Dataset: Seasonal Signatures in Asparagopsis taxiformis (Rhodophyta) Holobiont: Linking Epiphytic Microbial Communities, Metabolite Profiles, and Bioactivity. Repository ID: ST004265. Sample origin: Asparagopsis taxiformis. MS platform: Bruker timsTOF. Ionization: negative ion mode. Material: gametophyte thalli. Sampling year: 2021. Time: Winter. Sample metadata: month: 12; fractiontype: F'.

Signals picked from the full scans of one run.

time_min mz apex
8.95 561.4379 3.5e3
8.95 663.5043 3.0e3
8.95 729.6249 2.8e3
8.95 523.2160 2.0e3
8.95 517.2909 2.0e3
8.95 466.2263 1.5e3
8.95 456.2705 1.4e3
8.98 525.2111 2.9e3
8.98 411.2576 2.8e3
8.98 160.8429 1.9e3
9.01 476.2759 3.2e3
9.01 152.8837 1.5e3
9.04 455.0440 3.8e3
9.04 459.0403 3.3e3
9.04 116.9725 2.7e3
9.04 487.0353 2.6e3
9.04 682.3318 1.5e3
9.07 411.1694 2.2e3
9.07 161.1005 1.4e3
9.07 199.1703 1.3e3
9.10 563.0023 3.1e3
9.10 633.5276 2.6e3
9.10 425.1859 2.3e3
9.10 357.2468 1.2e3
9.13 339.2065 3.2e3
9.13 561.0048 3.1e3
9.16 549.2014 1.5e3
9.19 366.3016 2.7e3
9.19 150.8866 1.7e3
9.25 369.3003 1.5e3
9.29 705.5808 1.1e3
9.32 599.5438 3.5e3
9.32 237.9159 2.8e3
9.32 221.1547 2.2e3
9.32 297.2441 1.7e3
9.32 314.8936 1.6e3
9.32 603.1884 1.5e3
9.32 339.2363 1.5e3
9.32 435.2589 1.4e3
9.35 307.2646 2.7e3
9.38 299.0269 2.3e3
9.38 383.1750 1.5e3
9.38 236.1058 1.3e3
9.41 345.2833 1.5e3
9.44 555.3897 1.8e3
9.44 493.3541 1.6e3
9.44 174.9540 1.1e3
9.47 652.2867 3.5e3
9.47 448.2397 2.1e3
9.47 317.2489 1.8e3
9.47 612.2732 1.6e3
9.47 122.9695 1.5e3
9.51 701.4428 3.0e3
9.51 591.0341 2.9e3
9.51 488.2579 2.6e3
9.51 176.9494 1.8e3
9.54 589.0359 2.3e3
9.54 637.0981 2.3e3
9.54 623.1913 1.5e3
9.57 328.2869 2.9e3
9.57 734.3110 2.0e3
9.57 294.1794 1.4e3
9.57 703.4557 1.3e3
9.60 381.3741 1.8e3
9.63 527.3583 1.5e3
9.66 457.2585 1.7e3
9.66 747.4462 1.7e3
9.69 625.5606 3.1e3
9.69 435.2967 2.2e3
9.73 560.2783 2.3e3
9.73 417.2011 2.1e3
9.73 419.1994 2.0e3
9.73 540.2714 1.9e3
9.73 620.2960 1.8e3
9.76 345.0155 3.9e3
9.76 456.2706 2.1e3
9.76 1175.7731 1.3e3
9.79 305.0035 4.2e3
9.79 552.9279 4.0e3
9.79 705.5887 2.7e3
9.79 563.2483 2.6e3
9.82 612.2715 4.1e3
9.82 648.2488 2.6e3
9.82 448.2419 2.5e3
9.82 468.2496 2.3e3
9.85 228.8330 2.6e3
9.85 765.4596 2.1e3
9.85 220.1458 1.7e3
9.85 556.2701 1.4e3
9.85 565.2468 1.4e3
9.85 226.8351 1.2e3
9.85 366.2685 1.1e3
9.91 423.4210 2.0e3
9.91 421.2813 2.0e3
9.91 297.2441 1.2e3
9.95 720.3188 1.8e3
9.95 471.2733 1.7e3
9.98 553.3124 1.6e3
9.98 481.3809 1.2e3
10.01 505.3889 4.1e3
10.01 705.5809 3.3e3
10.01 555.2672 2.9e3
10.01 477.3594 2.3e3
10.01 689.4434 1.3e3
10.04 411.2742 4.1e3
10.04 605.4786 2.5e3
10.04 239.0602 1.7e3
10.04 397.3324 1.3e3
10.07 406.2881 3.5e3
10.07 818.3076 2.7e3
10.07 601.4238 1.9e3
10.10 326.2707 2.4e3
10.10 523.3418 1.3e3
10.13 493.3894 3.9e3
10.13 577.4467 2.0e3
10.13 488.2613 1.4e3
10.13 751.4772 1.3e3
10.17 815.5437 4.0e3
10.17 734.3100 3.9e3
10.17 591.4629 3.5e3
10.17 825.5721 3.1e3
10.17 714.3399 1.5e3
10.17 495.3166 1.5e3
10.20 452.2945 4.3e3
10.20 393.3738 2.2e3
10.20 352.2050 1.5e3
10.23 500.3966 3.5e3
10.23 945.2488 2.3e3
10.23 626.2706 2.2e3
10.23 607.2637 2.2e3
10.23 484.3051 1.9e3
10.23 469.0781 1.5e3
10.23 717.4723 1.4e3
10.26 601.1204 3.5e3
10.26 214.8351 3.5e3
10.26 717.4374 1.4e3
10.29 687.5006 2.7e3
10.29 689.4962 1.7e3
10.32 517.2888 3.6e3
10.32 571.2189 1.9e3
10.32 697.5257 1.8e3
10.32 497.2860 1.6e3
10.32 491.3742 1.6e3
10.32 345.0159 1.5e3
10.32 556.2685 1.4e3
10.35 493.3094 4.1e3
10.35 536.2933 2.0e3
10.35 305.0033 1.6e3
10.35 703.3287 1.4e3
10.39 547.1561 3.3e3
10.39 573.1988 3.0e3
10.39 515.1754 3.0e3
10.39 557.1843 2.5e3
10.39 561.1811 2.4e3
10.39 511.1789 2.4e3
10.39 138.9400 2.2e3
10.39 665.4894 2.1e3
10.39 404.3272 1.3e3
10.39 681.3198 1.1e3
10.42 140.9381 2.4e3
10.42 533.3052 2.0e3
10.42 294.1797 1.3e3
10.42 706.3029 1.2e3
10.45 915.5991 4.0e3
10.45 455.0626 3.6e3
10.45 429.2126 1.3e3
10.48 182.9888 4.3e3
10.48 297.0475 2.7e3
10.48 359.2625 1.5e3
10.48 171.1393 1.3e3
10.48 341.1747 1.3e3
10.48 275.0544 1.2e3
10.51 662.3274 3.2e3
10.51 132.9003 2.1e3
10.51 749.4614 1.9e3
10.51 489.3805 1.6e3
10.54 876.5176 4.3e3
10.54 332.2894 2.9e3
10.54 433.2630 1.8e3
10.54 276.8749 1.7e3
10.54 760.6200 1.7e3
10.54 585.5274 1.2e3
10.57 733.4677 4.3e3
10.57 198.8977 1.5e3
10.61 729.4374 2.9e3
10.61 137.8919 1.6e3
10.64 345.2836 3.7e3
10.64 750.3047 3.4e3
10.64 607.1951 2.6e3
10.64 769.4854 2.4e3
10.64 523.3386 1.9e3
10.64 609.1934 1.8e3
10.67 710.2644 4.0e3
10.67 553.3131 2.4e3
10.67 746.3461 2.2e3
10.67 468.2342 2.2e3
10.67 549.4231 1.9e3
10.70 791.5416 2.9e3
10.70 539.3919 2.7e3
10.70 555.3103 2.7e3
